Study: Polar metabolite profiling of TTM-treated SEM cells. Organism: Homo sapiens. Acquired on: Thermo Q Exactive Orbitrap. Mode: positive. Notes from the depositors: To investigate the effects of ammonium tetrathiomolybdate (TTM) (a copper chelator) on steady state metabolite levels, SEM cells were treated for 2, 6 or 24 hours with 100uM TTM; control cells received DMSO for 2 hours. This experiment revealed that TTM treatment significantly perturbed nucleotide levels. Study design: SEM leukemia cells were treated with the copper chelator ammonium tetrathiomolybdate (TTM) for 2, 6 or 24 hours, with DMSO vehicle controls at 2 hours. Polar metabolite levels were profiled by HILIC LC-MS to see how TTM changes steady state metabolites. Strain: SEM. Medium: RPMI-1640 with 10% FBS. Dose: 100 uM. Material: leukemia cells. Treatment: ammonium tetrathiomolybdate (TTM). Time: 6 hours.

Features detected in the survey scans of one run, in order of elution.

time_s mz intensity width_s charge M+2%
133 330.124 2.7e5 19 - -
133 503.107 2.5e5 13 - -
133 224.029 1.8e5 8 - -
133 313.176 1.8e5 61 - -
133 907.612 1.7e5 24 - -
133 797.589 1.6e5 14 - -
133 831.573 1.6e5 7 - -
133 649.633 1.5e5 25 - -
133 837.549 1.5e5 20 - -
133 816.624 1.4e5 13 - -
133 628.196 1.4e5 12 - -
133 520.510 1.3e5 15 - -
133 758.222 1.2e5 12 - -
133 883.609 1.1e5 8 - -
133 81.506 9.9e4 9 - -
134 256.176 5.1e5 17 - -
134 445.053 4.5e5 13 - -
134 198.149 2.3e5 97 - -
134 252.160 1.7e5 29 - -
134 628.539 1.7e5 14 - -
134 596.574 1.4e5 15 - -
134 664.460 1.4e5 21 - -
134 400.245 1.1e5 23 - -
134 821.626 1.1e5 9 - -
135 174.149 3.0e5 13 - -
135 458.308 1.0e5 7 - -
136 336.065 3.1e5 17 - -
136 168.139 2.6e5 120 - -
136 267.171 1.7e5 30 - -
136 812.544 1.5e5 27 - -
136 476.006 1.5e5 12 - -
137 732.610 2.1e5 16 - -
137 91.054 2.0e5 28 - -
137 284.207 2.0e5 9 - -
137 365.010 1.7e5 9 - -
137 843.668 1.2e5 9 - -
137 515.037 9.8e4 6 - -
138 287.233 2.2e5 17 - -
138 706.682 1.9e5 27 - -
138 443.306 1.7e5 22 - -
138 443.041 1.5e5 15 - -
138 252.168 1.4e5 9 - -
138 333.153 1.3e5 8 - -
138 125.096 1.3e5 14 - -
138 112.095 1.2e5 13 - -
138 131.118 9.9e4 7 - -
140 154.050 7.0e5 13 - -
140 475.014 1.9e5 21 - -
140 154.991 1.6e5 7 - -
140 429.291 1.5e5 22 - -
140 658.082 1.3e5 9 - -
140 462.968 1.1e5 9 - -
141 202.054 2.5e5 9 - -
141 411.286 1.3e5 12 - -
142 212.150 2.8e5 13 - -
142 247.167 1.9e5 29 - -
142 446.994 1.8e5 21 - -
142 152.107 1.5e5 27 - -
142 384.773 1.2e5 10 - -
142 356.244 1.1e5 10 - -
142 105.034 1.1e5 15 - -
142 86.060 1.1e5 8 - -
142 470.070 1.1e5 10 - -
143 177.113 2.0e5 45 - -
143 542.122 1.6e5 22 - -
144 240.181 3.9e5 13 - -
144 468.976 2.1e5 60 - -
144 369.352 1.8e5 45 - -
144 183.150 1.6e5 14 - -
144 205.159 1.4e5 14 - -
144 378.988 1.4e5 20 - -
144 345.275 1.3e5 13 - -
144 708.513 1.2e5 9 - -
144 368.265 1.0e5 15 - -
145 568.993 2.9e5 16 - -
145 332.311 2.6e5 59 - -
145 327.228 1.2e5 17 - -
145 140.090 1.1e5 7 - -
145 254.176 1.1e5 9 - -
145 161.108 1.0e5 13 - -
146 182.082 5.5e5 20 - -
146 124.076 3.5e5 19 - -
146 169.134 3.4e5 49 - -
146 301.119 2.4e5 27 - -
146 144.983 2.0e5 87 - -
146 369.239 1.4e5 12 - -
146 501.116 1.3e5 20 - -
148 332.315 2.2e5 54 - -
148 326.254 1.4e5 15 - -
148 181.170 1.2e5 12 - -
148 181.027 1.0e5 8 - -
149 208.017 2.2e5 13 - -
150 184.097 1.0e5 9 - -
151 182.045 3.6e5 17 - -
151 148.087 2.5e5 16 - -
151 250.063 1.8e5 20 - -
151 336.110 1.7e5 22 - -
151 401.350 1.4e5 23 - -
151 265.082 1.4e5 21 - -
152 287.139 1.7e5 20 - -
152 371.327 1.6e5 22 - -
152 309.127 1.6e5 24 - -
152 136.040 1.5e5 20 - -
152 356.015 1.5e5 13 - -
152 205.086 1.3e5 50 - -
152 193.159 1.1e5 7 - -
152 183.102 1.0e5 7 - -
153 140.035 8.9e5 13 - -
153 294.055 4.1e5 13 - -
153 489.091 3.5e5 17 - -
153 89.060 3.1e5 35 - -
153 357.089 2.3e5 20 - -
153 207.125 2.3e5 105 - -
153 225.160 1.5e5 45 - -
153 394.164 1.4e5 10 - -
153 163.133 1.4e5 19 - -
153 762.530 1.2e5 9 - -
153 335.342 1.1e5 13 - -
155 168.124 5.7e5 15 - -
155 431.037 4.8e5 19 - -
155 193.134 2.2e5 153 - -
155 180.102 1.9e5 53 - -
155 175.123 1.6e5 64 - -
155 476.308 1.4e5 13 - -
155 332.348 1.2e5 7 - -
156 110.060 5.5e5 20 - -
156 268.961 2.6e5 42 - -
156 127.051 1.8e5 13 - -
156 240.233 1.6e5 21 - -
156 250.052 1.5e5 38 - -
156 273.124 1.3e5 5 - -
156 101.060 1.2e5 25 - -
156 452.396 1.2e5 19 - -
156 240.143 1.1e5 7 - -
156 212.129 9.8e4 13 - -
157 366.076 7.4e5 21 1 -
157 517.123 7.3e5 19 1 -
157 151.087 6.9e5 42 - -
157 183.113 3.4e5 45 - -
157 130.087 2.5e5 25 - -
157 155.118 2.2e5 49 - -
157 227.184 1.7e5 17 - -
157 436.343 1.4e5 10 - -
157 289.249 1.2e5 7 - -
157 716.524 1.2e5 8 - -
157 605.551 1.1e5 10 - -
157 174.113 1.0e5 10 - -
157 217.107 9.8e4 12 - -
158 175.051 1.2e5 6 - -
159 314.181 1.5e5 14 - -
159 193.061 1.3e5 15 - -
160 315.265 1.4e5 12 - -
160 136.062 1.3e5 19 - -
162 298.098 3.4e5 16 - -
162 185.129 2.2e5 40 - -
162 158.101 1.3e5 10 - -
163 177.066 4.8e5 20 - -
163 761.995 1.6e5 18 - -
163 152.107 1.2e5 12 - -
163 218.049 1.1e5 12 - -
163 368.265 1.1e5 9 - -
164 96.045 7.5e5 12 - -
164 155.074 3.4e5 13 - -
164 349.111 2.8e5 20 - -
164 235.108 2.3e5 18 - -
164 123.092 2.3e5 83 - -
164 137.060 1.7e5 58 - -
164 284.207 1.4e5 13 - -
164 263.103 1.2e5 21 - -
165 182.093 6.0e5 22 - -
165 240.153 3.0e5 22 - -
165 343.006 2.8e5 15 - -
165 157.050 2.4e5 14 - -
165 124.063 2.1e5 13 - -
165 208.155 1.9e5 7 - -
165 361.017 1.5e5 7 - -
165 503.107 1.4e5 13 - -
165 663.456 1.4e5 17 - -
165 129.103 1.4e5 21 - -
165 195.114 1.2e5 22 - -
166 155.075 5.1e5 9 - -
166 196.061 4.5e5 23 - -
166 91.054 3.8e5 49 - -
166 184.097 2.8e5 29 - -
166 197.129 2.7e5 31 - -
166 122.060 2.5e5 46 - -
166 196.097 1.6e5 27 - -
166 225.124 1.3e5 12 - -
167 156.079 7.9e5 15 - -
167 157.061 6.5e5 13 - -
167 100.076 3.1e5 51 - -
167 116.144 2.0e5 89 - -
167 235.119 1.8e5 43 - -
167 101.071 1.6e5 25 - -
168 178.098 8.0e5 20 - -
168 270.149 6.3e5 57 - -
168 229.082 1.4e5 32 - -
168 133.076 1.3e5 13 - -
168 136.022 1.2e5 13 - -
168 167.107 1.1e5 10 - -
170 108.068 8.9e5 13 - -
170 138.075 7.5e5 14 - -
170 90.055 3.4e5 12 - -
170 287.233 2.7e5 13 - -
170 166.087 2.6e5 17 - -
170 133.086 2.3e5 50 - -
170 254.066 1.9e5 32 - -
170 120.048 1.5e5 9 - -
170 233.059 1.5e5 9 - -
170 258.098 1.4e5 9 - -
170 252.160 1.2e5 20 - -
171 237.087 3.4e5 53 - -
171 355.064 3.0e5 15 - -
171 304.282 1.8e5 34 - -
171 202.054 1.7e5 18 - -
171 80.021 1.7e5 9 - -
171 265.082 1.4e5 18 - -
171 396.087 1.2e5 5 - -
172 209.093 7.9e5 18 - -
172 159.077 7.7e5 10 - -
172 170.118 4.2e5 23 - -
172 222.077 1.9e5 44 - -
172 155.093 1.8e5 9 - -
172 163.068 1.6e5 12 - -
172 222.088 1.6e5 6 - -
172 192.066 1.3e5 14 - -
172 252.189 1.3e5 16 - -
172 250.119 1.2e5 8 - -
172 384.296 1.1e5 8 - -
173 226.119 5.2e5 20 - -
173 180.066 4.6e5 29 - -
173 181.098 4.2e5 21 - -
173 253.129 2.3e5 12 - -
173 414.043 2.1e5 24 - -
173 163.087 2.0e5 30 - -
173 188.129 1.7e5 10 - -
174 306.307 6.5e5 60 - -
174 352.060 3.9e5 27 - -
174 224.056 2.9e5 17 - -
174 164.082 2.4e5 50 - -
174 154.087 2.4e5 55 - -
174 114.111 2.3e5 66 - -
174 255.171 2.2e5 23 - -
174 200.056 2.0e5 16 - -
174 167.093 1.8e5 9 - -
174 193.098 1.5e5 38 - -
175 187.108 9.4e5 28 - -
175 140.082 4.5e5 14 - -
175 141.103 4.0e5 14 - -
175 156.150 2.3e5 115 - -
175 299.124 1.9e5 18 - -
175 122.072 1.8e5 10 - -
175 142.123 1.4e5 46 - -
177 344.098 1.9e5 14 - -
178 246.170 9.1e5 17 - -
178 145.043 1.6e5 10 - -
178 241.155 1.6e5 58 - -
178 97.040 1.6e5 9 - -
178 172.097 1.5e5 36 - -
178 194.045 1.2e5 18 - -
178 504.889 1.2e5 10 - -
178 223.072 1.2e5 7 - -
178 249.087 1.2e5 5 - -
179 124.040 2.0e5 31 - -
179 96.081 1.9e5 100 - -
179 199.080 1.6e5 42 - -
179 132.066 1.4e5 6 - -
179 726.544 1.3e5 7 - -
179 181.086 1.2e5 7 - -
180 238.119 3.5e5 44 - -
180 196.109 3.2e5 23 - -
180 202.108 3.1e5 22 - -
180 164.071 1.9e5 20 - -
180 263.103 1.5e5 10 - -
180 167.046 1.3e5 7 - -
181 498.881 4.3e5 22 - -
181 256.130 2.6e5 38 - -
181 468.391 1.2e5 14 - -
182 97.076 7.4e5 14 - -
182 233.092 1.7e5 25 - -
182 230.066 1.7e5 17 - -
182 211.072 1.4e5 13 - -
183 108.045 4.5e5 14 - -
183 441.272 2.8e5 115 - -
183 159.158 2.6e5 28 - -
183 157.134 2.0e5 93 - -
183 424.364 1.6e5 12 - -
183 226.160 1.5e5 73 - -
183 287.140 1.5e5 9 - -
183 112.040 1.3e5 16 - -
183 225.160 1.1e5 10 - -
183 279.181 1.1e5 15 - -
185 187.072 6.6e5 14 - -
185 479.947 5.6e5 37 1 -
185 212.103 5.4e5 26 - -
185 113.074 4.2e5 5 - -
185 194.093 3.0e5 18 - -
185 505.983 3.0e5 22 - -
185 90.092 1.7e5 89 - -
185 748.617 1.1e5 13 - -
186 195.077 5.0e5 57 - -
186 184.109 3.6e5 26 - -
186 136.087 1.9e5 12 - -
186 128.071 1.6e5 14 - -
186 287.124 1.6e5 13 - -
186 311.124 1.6e5 15 - -
186 152.100 1.2e5 14 - -
187 170.045 6.1e5 18 - -
187 193.061 2.4e5 17 - -
187 225.124 1.8e5 14 - -
188 205.098 2.0e5 10 - -
189 241.119 3.1e5 61 - -
189 154.098 2.7e5 36 - -
189 389.026 2.4e5 16 - -
189 202.091 2.2e5 10 - -
189 216.087 1.9e5 22 - -
189 271.129 1.5e5 14 - -
190 242.103 3.5e5 40 - -
190 138.079 3.3e5 39 - -
190 208.061 2.0e5 36 - -
190 192.066 1.9e5 6 - -
190 125.108 1.8e5 64 - -
190 119.090 1.7e5 27 - -
190 792.556 1.7e5 8 - -
190 161.071 1.6e5 15 - -
190 408.369 1.4e5 23 - -
190 568.993 1.3e5 8 - -
191 347.145 7.6e5 10 - -
191 482.907 5.9e5 29 - -
191 311.074 5.5e5 10 - -
191 307.077 3.4e5 15 - -
191 91.054 2.9e5 10 - -
191 154.045 2.4e5 106 - -
191 142.087 2.3e5 20 - -
191 286.140 2.2e5 28 - -
191 126.066 2.0e5 9 - -
191 294.055 1.8e5 48 - -
191 252.098 1.8e5 14 - -
191 235.108 1.6e5 10 - -
191 383.218 1.5e5 11 - -
191 452.396 1.5e5 7 - -
191 400.245 1.3e5 7 - -
193 263.070 8.9e5 21 - -
193 119.061 7.6e5 18 - -
193 401.185 4.0e5 11 - -
193 198.113 2.0e5 15 - -
193 315.123 1.9e5 29 - -
193 241.082 1.9e5 27 - -
193 164.071 1.6e5 10 - -
193 268.118 1.5e5 8 - -
193 216.106 1.4e5 11 - -
194 599.058 6.6e5 20 - -
194 169.061 4.8e5 10 - -
194 210.077 4.2e5 85 - -
194 342.135 3.9e5 13 - -
194 239.176 3.8e5 24 - -
194 166.098 3.4e5 103 - -
194 290.096 3.2e5 11 - -
194 238.071 2.8e5 31 - -
194 366.047 2.3e5 14 - -
194 282.098 1.8e5 10 - -
194 234.098 1.8e5 10 - -
194 265.130 1.5e5 17 - -
194 445.022 1.5e5 8 - -
195 208.082 7.3e5 11 - -
195 192.082 6.7e5 13 - -
195 351.026 3.3e5 16 - -
195 435.217 2.9e5 13 - -
195 341.044 2.0e5 23 - -
196 222.096 3.0e5 16 - -
196 469.909 2.9e5 23 - -
196 242.285 2.4e5 73 - -
196 896.850 2.3e5 13 - -
196 699.000 2.2e5 10 - -
196 368.426 2.1e5 99 - -
196 272.113 1.8e5 10 - -
197 185.104 9.9e5 28 - -
197 376.167 4.7e5 14 - -
197 288.070 3.4e5 22 - -
197 86.060 2.5e5 36 - -
197 385.149 2.0e5 8 - -
197 214.108 1.9e5 54 - -
197 280.130 1.7e5 8 - -
198 185.076 4.7e5 18 - -
198 357.130 3.7e5 24 - -
198 188.100 2.6e5 23 - -
198 468.390 2.1e5 17 - -
198 600.061 1.6e5 8 - -
200 234.077 7.4e5 74 - -
200 185.109 3.7e5 15 - -
200 267.098 3.5e5 77 - -
200 548.012 3.4e5 7 - -
200 900.861 3.4e5 13 - -
200 198.088 3.1e5 37 - -
200 488.009 2.9e5 21 - -
200 166.050 2.8e5 58 - -
200 116.107 2.7e5 45 - -
200 87.092 2.5e5 81 - -
200 213.124 2.3e5 102 - -
200 272.124 1.3e5 11 - -
